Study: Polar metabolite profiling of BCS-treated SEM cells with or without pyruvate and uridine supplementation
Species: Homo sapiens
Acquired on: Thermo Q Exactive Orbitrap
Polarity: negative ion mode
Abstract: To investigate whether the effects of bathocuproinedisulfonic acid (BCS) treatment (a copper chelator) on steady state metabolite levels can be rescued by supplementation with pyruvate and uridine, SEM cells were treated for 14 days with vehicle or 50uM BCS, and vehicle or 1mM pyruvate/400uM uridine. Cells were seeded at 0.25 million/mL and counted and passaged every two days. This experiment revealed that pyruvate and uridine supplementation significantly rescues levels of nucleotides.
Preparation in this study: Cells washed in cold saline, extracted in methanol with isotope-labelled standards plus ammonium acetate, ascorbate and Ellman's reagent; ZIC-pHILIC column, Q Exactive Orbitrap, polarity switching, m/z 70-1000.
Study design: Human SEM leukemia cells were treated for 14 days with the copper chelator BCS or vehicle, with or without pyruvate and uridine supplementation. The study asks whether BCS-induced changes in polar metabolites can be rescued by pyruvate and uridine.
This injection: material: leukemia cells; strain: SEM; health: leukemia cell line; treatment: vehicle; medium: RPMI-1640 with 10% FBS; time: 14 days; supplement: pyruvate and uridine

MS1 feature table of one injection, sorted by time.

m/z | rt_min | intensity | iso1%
123.999 | 7.26 | 1.0e6 | -
152.996 | 7.26 | 6.6e5 | -
241.020 | 7.26 | 5.8e5 | -
115.004 | 7.26 | 4.4e5 | -
150.002 | 7.26 | 4.4e5 | -
197.030 | 7.26 | 3.6e5 | -
579.001 | 7.26 | 2.2e5 | 24
270.101 | 7.26 | 1.8e5 | -
207.051 | 7.26 | 1.6e5 | -
151.026 | 7.26 | 1.6e5 | -
373.022 | 7.26 | 1.5e5 | -
296.476 | 7.26 | 1.5e5 | -
318.932 | 7.26 | 1.4e5 | -
197.046 | 7.26 | 1.3e5 | -
423.060 | 7.26 | 1.1e5 | -
493.063 | 7.26 | 1.1e5 | -
149.046 | 7.26 | 1.1e5 | -
201.981 | 7.26 | 9.3e4 | -
151.051 | 7.26 | 9.3e4 | -
240.012 | 7.26 | 9.1e4 | -
123.056 | 7.26 | 8.8e4 | -
241.035 | 7.26 | 8.7e4 | -
237.487 | 7.26 | 6.7e4 | -
247.046 | 7.26 | 6.5e4 | -
304.067 | 7.26 | 6.5e4 | -
558.022 | 7.26 | 6.1e4 | -
236.005 | 7.26 | 5.4e4 | -
406.993 | 7.28 | 2.2e5 | 27
126.905 | 7.29 | 6.6e5 | -
112.988 | 7.29 | 5.2e5 | -
294.993 | 7.29 | 3.1e5 | -
136.040 | 7.29 | 2.1e5 | -
425.003 | 7.29 | 1.4e5 | -
219.015 | 7.29 | 1.1e5 | -
275.979 | 7.29 | 8.5e4 | -
298.003 | 7.29 | 8.1e4 | -
215.837 | 7.29 | 7.2e4 | -
294.179 | 7.29 | 7.1e4 | -
465.069 | 7.29 | 6.2e4 | -
144.002 | 7.29 | 5.9e4 | -
